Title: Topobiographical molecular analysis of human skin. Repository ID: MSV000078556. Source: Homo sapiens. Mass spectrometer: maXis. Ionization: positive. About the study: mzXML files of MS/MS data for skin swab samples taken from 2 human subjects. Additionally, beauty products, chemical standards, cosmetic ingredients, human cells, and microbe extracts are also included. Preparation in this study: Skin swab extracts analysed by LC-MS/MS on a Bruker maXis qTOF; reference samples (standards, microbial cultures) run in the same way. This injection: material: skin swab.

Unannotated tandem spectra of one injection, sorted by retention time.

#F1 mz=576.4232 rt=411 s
strong (>30%): 576.4172
medium (5-30%): 131.0888 133.0932 134.0877 141.1140 147.0970 155.0753 177.1070 179.1122 199.1244 221.0082 237.2141 247.2328 253.1528 255.2286 261.1194 262.1213 283.2597 289.1770 299.0338 305.1534 309.2096 325.2639 337.1092 365.1406 371.2225 375.1978 375.6562 391.2044 415.2718 444.9592 451.3238 455.7263 459.1323 540.3000 573.4651

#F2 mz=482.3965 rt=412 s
strong (>30%): 283.1742 465.3782
medium (5-30%): 133.0841 177.1095 183.2040 195.1234 221.1349 271.2601 284.1790 315.2895 399.3049 400.3084 466.3803 467.3795
weak (<5%): 138.8464 141.1069 141.1635 151.0976 156.8779 184.2170 196.0836 215.1364 227.2372 228.2668 252.1588 265.2140 283.1334 284.0876 285.1832 337.1858 365.1771 387.2075 435.2495 446.8021 449.3736 467.3351

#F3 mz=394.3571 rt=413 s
strong (>30%): 195.1214
medium (5-30%): 133.0845 151.0951 177.1132 196.1246 377.3242
weak (<5%): 85.0943 107.0712 114.9046 183.2085 197.1321 235.2038 309.6681 315.2796 317.2500 334.2974 365.1952 378.3266 385.1373 391.2087

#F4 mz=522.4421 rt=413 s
strong (>30%): 327.1970 509.4034
medium (5-30%): 97.1035 107.0887 117.0918 133.0859 145.1204 153.0912 155.0061 156.8955 175.1144 175.1344 177.1131 183.2104 213.1176 215.1333 223.1120 227.1900 233.1728 259.1078 265.1603 267.2275 283.2560 289.2314 309.1874 315.2787 317.1650 361.2894 367.2650 383.1954 401.3245 421.3437 451.1671 483.8152 507.3599 510.4142

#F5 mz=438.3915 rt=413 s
strong (>30%): 239.1476 421.3513
medium (5-30%): 133.0849 134.0884 177.1125 195.1189 240.1502 241.1548 422.3586
weak (<5%): 89.0550 111.0502 125.1283 133.9958 135.1189 139.1091 183.2133 221.1349 227.2350 271.2602 315.1780 315.2889 353.1813 378.3240 395.1923 397.1732 419.4273 423.3382 423.3686 436.3665

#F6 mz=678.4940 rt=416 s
strong (>30%): 200.1103 205.0025 239.1515 283.2617 283.8329 291.2192 337.1046 337.2661 338.1024 365.1307 366.1404 567.4881 665.9547
medium (5-30%): 167.1021 177.1088 263.2006 277.1569 281.1630 290.8258 309.2770 329.1910 331.2093 361.1862 367.1419 385.2538 427.3149 447.2924 569.1185 620.0739 623.1919 674.5225 675.4435 676.4313

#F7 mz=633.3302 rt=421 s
strong (>30%): 633.3271
medium (5-30%): 124.0829 125.0881 133.0845 142.9360 163.1093 189.0733 199.1244 212.1288 215.0840 232.1235 239.1656 243.1422 253.2018 283.1803 283.2608 285.2733 298.1647 312.9899 372.2921 374.0665 374.2664 421.2356 513.3762 514.3736 516.3380 527.3103 554.4216 604.3329 622.9487 623.4276 625.4171 625.9181 628.4145 630.2449 631.4465

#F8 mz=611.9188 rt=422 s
strong (>30%): 531.3843 609.4324 609.9369 611.9127
medium (5-30%): 102.0630 111.0417 132.0763 133.0871 144.0721 155.1000 181.0759 186.1242 188.1041 215.0548 222.1625 232.1280 241.2455 282.6887 295.2161 330.2526 331.7320 355.0835 486.7842 532.3884 533.3854 547.3101 549.1489 562.9696 591.0104 600.9142 600.9515 601.9475 603.9224 604.8022 609.3629 610.3284

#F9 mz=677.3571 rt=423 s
strong (>30%): 365.1335 677.3535
medium (5-30%): 94.0615 117.0907 134.0900 171.0210 176.1365 183.0906 223.0790 229.1418 238.1704 244.1290 250.1549 284.1145 284.2599 311.2897 313.6972 337.1005 338.1007 377.1914 391.2555 401.9655 409.2248 415.2475 447.2267 498.9395 502.3471 557.3921 558.4098 573.4021 577.4349 591.0779 639.3917 674.4125 674.5023 675.4634

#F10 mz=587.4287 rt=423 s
strong (>30%): 587.4208
medium (5-30%): 133.0848 164.9809 173.1466 177.1147 221.1339 233.1700 265.2205 273.9392 327.1850 333.1823 337.2260 345.2395 356.0694 365.1472 402.9746 480.8106 483.3293 509.3961 524.3327 573.6430 577.8602 578.9116 579.4111 580.7169 580.9182 581.0188 581.3843 582.3663 584.8926 585.4192
weak (<5%): 581.8928

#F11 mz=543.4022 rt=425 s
strong (>30%): 534.8855 543.3956
medium (5-30%): 133.0827 535.3846 535.8786 537.3667 537.8586
weak (<5%): 117.0940 126.0996 207.0658 217.1033 221.1283 232.1308 262.1920 295.6903 331.2576 342.7577 377.2054 405.7570 408.2438 436.7604 439.2505 443.2328 447.7438 484.3366 494.8355 495.3344 510.0092 518.9833 538.3649 540.3442 541.4064

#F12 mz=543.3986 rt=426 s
strong (>30%): 534.8829 543.3994
medium (5-30%): 124.0783 133.0848 144.0743 146.0907 149.1294 166.0909 177.1074 221.1322 267.1601 279.7080 327.2603 330.2343 377.2530 380.7946 384.7349 414.7571 447.7606 484.3480 492.3628 492.8637 494.8336 497.3071 500.3036 503.8318 510.5076 522.0995 532.8710 535.3837 535.8823 537.3592 538.3604 540.4095 540.9033 541.4020

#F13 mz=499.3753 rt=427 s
strong (>30%): 490.8581 491.3610 493.3336 499.3710
medium (5-30%): 133.0843 177.0899 177.1126 221.1396 243.1496 371.7793 392.7418 395.2310 448.3297 482.3363 491.8562 493.8358 497.3474
weak (<5%): 102.0690 122.0668 144.0767 146.0930 166.0909 189.0102 232.1277 265.1715 289.1666 298.1804 317.7311 329.3028 349.7706 373.2205 451.2995 451.8117 453.2863 482.8481 492.3766

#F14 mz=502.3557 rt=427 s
strong (>30%): 490.8532 491.3561 491.8560 493.3336 493.8349 499.3702 499.8689 500.3709 502.3488
medium (5-30%): 102.0709 133.0850 146.0882 177.1106 210.1151 221.1354 232.1322 286.7240 317.6886 327.7675 328.8374 329.3151 333.1885 341.2367 342.2072 359.2386 372.2916 393.2421 393.3382 395.2305 421.1962 453.7895 482.8494 491.5767 494.3408

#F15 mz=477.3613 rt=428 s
strong (>30%): 468.8428 469.3462 471.3228 477.3559
medium (5-30%): 133.0869 177.1125 211.1280 243.1533 274.1828 327.7561 328.2556 362.2248 362.7217 370.7342 371.2339 373.2131 373.7076 374.2586 375.1784 460.3246 468.8982 469.8491 470.3458 471.8234 472.3157
weak (<5%): 102.0641 178.1184 205.0851 210.1190 230.2054 232.1268 254.1425 291.2159 371.7875 439.1632 460.8362

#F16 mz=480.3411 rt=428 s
strong (>30%): 468.8427 469.3440 471.3235 477.3587 477.8619 480.3375
medium (5-30%): 133.0846 177.1127 221.1340 232.1248 265.1662 283.0531 285.2741 297.2384 329.3011 330.2365 330.3031 340.2338 352.2492 371.7321 373.2126 373.7165 374.3740 420.2823 427.2850 435.2743 439.1550 457.1646 459.1790 468.9655 469.8466 471.8234 472.3205 473.3241 478.3583

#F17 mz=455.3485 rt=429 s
strong (>30%): 446.8318 447.3334 449.3079 449.8086 455.3429
medium (5-30%): 102.0670 117.0950 133.0834 155.0951 177.1117 199.1244 210.1125 222.1358 243.1515 254.1340 259.1844 265.1493 285.2825 298.1613 329.3003 340.2105 348.7214 351.1984 351.7122 352.2046 352.7458 434.2174 437.2410 438.3042 447.8324 448.3283 450.3111 453.2530 453.3103

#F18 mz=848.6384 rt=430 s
strong (>30%): 848.6303
medium (5-30%): 831.5985
weak (<5%): 111.1088 117.0907 133.0826 134.0923 177.1139 197.2268 211.0299 221.1380 227.1958 241.2548 265.1632 285.2737 309.1957 311.2968 313.8910 328.1928 329.3029 347.0077 365.1189 441.2680 505.3394 529.3318 547.9662 612.4982 635.3975 714.3657 758.5712 822.3314 832.6049 833.5956 840.0382 843.5269 844.0250 845.5285

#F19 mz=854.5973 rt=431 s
strong (>30%): 851.6475 854.5870
medium (5-30%): 88.0447 107.9648 129.0865 153.0542 188.0932 199.1693 200.1469 217.1182 223.0227 231.1506 265.1276 283.0231 286.9433 294.1513 299.0543 357.2410 371.2418 506.2763 693.5614 756.9950 844.0223 846.0233 850.0761 850.6508 852.0517 852.4080 852.6597 852.9459

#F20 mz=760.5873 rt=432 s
strong (>30%): 760.5782
medium (5-30%): 221.1399 309.1832 547.3413 743.5504 744.5558
weak (<5%): 89.0588 113.0559 131.0640 133.0835 155.0706 156.1519 173.1208 175.1357 178.1161 241.2552 263.1400 283.2652 285.2749 287.1560 327.0706 327.1785 329.3062 417.3556 442.2592 497.2589 506.2280 514.3029 521.2290 703.2724 745.5289 757.4294 758.5311

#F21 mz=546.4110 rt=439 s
strong (>30%): 283.2609 546.4053
medium (5-30%): 101.0591 117.9592 146.0955 152.1061 155.0702 177.1053 239.2362 252.2029 262.1340 269.1754 274.1300 279.9408 284.2635 286.2854 303.2185 305.1553 314.2113 335.2462 348.1750 355.2068 364.8071 371.0882 385.3279 388.0842 455.4713 482.4160 505.0911 526.4518 534.8339 542.8397 543.3772 543.8635 544.6710

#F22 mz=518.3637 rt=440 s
strong (>30%): 283.2621 509.8477 518.3573
medium (5-30%): 95.0842 118.0931 129.0547 133.0840 137.0972 156.0670 175.9544 177.0902 209.1508 213.0417 251.8115 277.7032 284.2632 362.6988 387.0430 393.2043 412.7714 413.2845 435.3548 463.2435 476.1178 510.3403 510.8399 511.3485 512.3243 512.8326 515.5421 516.2520 516.3685

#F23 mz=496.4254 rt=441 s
strong (>30%): 283.2611 479.3900
medium (5-30%): 133.0848 177.1124 239.2328 283.1723 284.2675 285.2734 329.3014 347.3188 413.3193 480.3939 481.4005
weak (<5%): 98.0480 107.9647 111.1150 117.0950 125.1370 135.0957 173.1126 185.1057 197.2220 209.1050 221.1385 252.1147 284.1675 285.1778 298.1852 315.2062 358.2336 365.1288 391.3438 415.3306 436.3826 488.3514 490.3746

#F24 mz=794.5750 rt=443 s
strong (>30%): 794.5694
medium (5-30%): 790.6266
weak (<5%): 102.0993 115.0731 173.1547 209.0076 232.1995 254.1696 273.1669 310.1687 332.1984 345.1958 365.1384 389.2512 397.2119 474.7361 485.3428 503.3504 509.2310 509.3280 515.2733 543.3876 548.3300 561.3583 563.3540 607.1572 622.4280 629.4075 679.4661 773.6031 774.5660 785.4795 790.6194 791.0280 791.6169 792.6212

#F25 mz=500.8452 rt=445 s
strong (>30%): 283.2616 284.2627 492.3300 492.8329 498.3632 500.8404
medium (5-30%): 123.1139 133.0863 144.0721 177.0848 187.1182 239.1102 253.1828 261.1565 282.9461 283.3275 285.2783 295.6774 339.2993 345.3061 346.0379 348.7727 351.1903 351.2500 371.2416 397.1873 435.9632 439.2905 461.2562 489.8497 490.3504 491.3541 493.3284 498.8152 498.8687

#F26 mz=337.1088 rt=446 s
strong (>30%): 115.0707 123.1235 178.9179 197.9841 219.0735 335.2136

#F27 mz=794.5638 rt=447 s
strong (>30%): 794.5704
medium (5-30%): 366.9485 381.9325 737.5168 790.6160
weak (<5%): 131.0546 159.1121 176.1392 232.2037 233.2003 269.1822 273.1600 291.2143 405.2489 441.2388 444.2047 523.3773 560.3029 563.3751 577.4112 601.4381 679.4756 706.9561 733.0261 743.8801 746.4472 761.4651 791.6145 792.5983

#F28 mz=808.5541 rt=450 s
strong (>30%): 808.5446
medium (5-30%): 89.0569 284.2724 285.2722 337.1038 346.1309 351.8431 424.1967 462.3206 482.2553 505.6641 524.3015 585.3311 619.2732 673.2097 760.6213 764.0137 804.6080 805.5816 805.6372

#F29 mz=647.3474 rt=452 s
strong (>30%): 647.3406
medium (5-30%): 91.0567 122.1065 198.0822 243.1051 265.1053 293.1933 299.9665 314.2400 336.9124 337.1023 338.1177 357.8915 365.1343 384.9538 400.7470 404.2411 432.3016 483.3821 527.3908 528.3904 543.4110 543.4474 544.3812 580.7174 645.4231
weak (<5%): 287.1372 484.3555 543.3730 568.4529 644.4352

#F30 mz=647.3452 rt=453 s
strong (>30%): 647.3419
medium (5-30%): 142.9362 145.1241 150.0829 169.1026 177.0482 239.0859 239.1843 243.1167 265.1079 284.2589 300.1939 309.1925 325.2678 343.1964 347.2599 362.2150 365.1347 366.1305 484.3182 527.3916 528.3944 543.3834 567.3812 567.4369 568.4655 609.4224 609.9526 626.3982 643.7384
weak (<5%): 240.0892 283.2540 337.1045 569.4473

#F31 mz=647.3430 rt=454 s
strong (>30%): 337.1042 647.3374
medium (5-30%): 102.0670 117.0883 126.9405 133.0841 143.9408 146.1124 154.0298 168.1034 184.0820 210.1269 225.2610 234.1728 265.0943 270.6978 283.1134 287.1487 291.1953 295.0829 301.2244 303.2187 338.0992 349.2779 353.7921 359.7366 423.2140 446.9367 527.3881 543.3851 563.8002 567.4454 568.4526 569.4461 643.5158 644.3649

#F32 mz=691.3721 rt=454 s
strong (>30%): 571.4187 691.3650
medium (5-30%): 97.0642 142.9377 264.2422 265.1719 318.0115 344.2577 435.3283 527.4034 572.4243 587.4058 590.4243 591.4278 603.3214 612.4063 637.4377
weak (<5%): 142.9883 161.1171 166.1295 195.0592 265.0906 325.2495 351.2090 377.2378 446.2393 481.2292 525.3029 569.8304 573.3935 575.8309 611.4052 680.9533 683.9501 687.5552 689.4783

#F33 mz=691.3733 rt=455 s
strong (>30%): 571.4178 691.3644
medium (5-30%): 133.0849 146.1053 155.0976 215.1559 281.1032 283.1670 309.1128 330.8635 337.9055 364.2305 411.2808 521.8275 529.4030 542.6549 543.7578 572.4167 611.4719 612.4774 656.4258 681.4490 688.5368 689.4296
weak (<5%): 107.0824 175.1038 177.1130 196.0587 201.1157 358.2714 463.1114 483.7098 556.0285 578.3241 679.9007 683.9348

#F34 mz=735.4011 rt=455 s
strong (>30%): 99.0467 117.0897 166.1219 233.1820 239.0822 564.9055 615.4403 616.4494 634.4445 635.4561 655.4980
medium (5-30%): 115.1092 132.9835 157.1246 161.0944 173.1503 195.0578 227.1868 237.0605 250.9166 310.3154 463.2997 465.8365 514.3290 543.4101 567.3607 612.5197 630.2151 633.4471 647.3448 654.9291 655.4570 669.2222 733.5452 733.7907

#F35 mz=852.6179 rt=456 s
strong (>30%): 852.6092
medium (5-30%): 848.6631 849.6627
weak (<5%): 118.0911 173.1545 174.1606 231.1961 232.2013 273.1638 309.2692 331.2072 447.2819 468.3761 544.3875 564.3576 592.0116 610.3303 621.4276 732.4666 737.5142 760.5766 761.6025 769.3917 805.3786 831.6322 832.6189 841.5765 850.0184 850.1633 850.5447 850.6731

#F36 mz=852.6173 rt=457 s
strong (>30%): 852.6095
medium (5-30%): 848.6586 849.6597
weak (<5%): 231.1910 232.1948 264.8324 273.1635 277.0911 290.2427 389.2502 447.2990 743.9893 760.5756 761.5892 773.4120 807.9856 831.6304 832.6261 850.6614

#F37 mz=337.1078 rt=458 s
strong (>30%): 337.1046
medium (5-30%): 336.2377

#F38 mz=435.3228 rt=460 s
strong (>30%): 115.1131 118.0910 173.1507 203.1083 215.1453 227.1718 243.1738 244.1725 270.2236 272.1917 329.1947 330.2417 339.2836 365.1378 369.2485 419.2449 423.8358 426.3103 426.8025 433.2834
medium (5-30%): 117.0885 163.0737 214.1531 250.8949 251.1622 285.1979 301.2141 347.1733 371.2322 388.2881 424.8392 424.8884 427.3174

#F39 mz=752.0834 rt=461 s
strong (>30%): 173.1509 752.0739
medium (5-30%): 115.1101 117.0901 145.1240 175.1326 231.1978 232.1977 233.1682 251.1970 262.2019 299.2712 301.2176 337.1004 365.1356 371.2397 388.2726 417.2393 421.2654 421.3103 429.2878 441.2179 465.3475 492.7374 538.6978 546.3711 689.6296 743.0610 743.5564 745.5503 749.5903

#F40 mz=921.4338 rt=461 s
strong (>30%): 677.9772 789.9865 921.4279
medium (5-30%): 95.0843 149.9513 187.9487 193.0167 216.9530 227.9247 229.9198 247.9312 250.9124 257.9376 283.2674 286.0146 299.9250 321.9242 328.9616 341.9280 431.9569 433.9489 441.9894 449.9556 451.9544 453.9431 454.9303 473.9474 543.9584 563.9693 565.9656 566.9405 599.6356 745.3560 790.9951 808.9851 918.6628
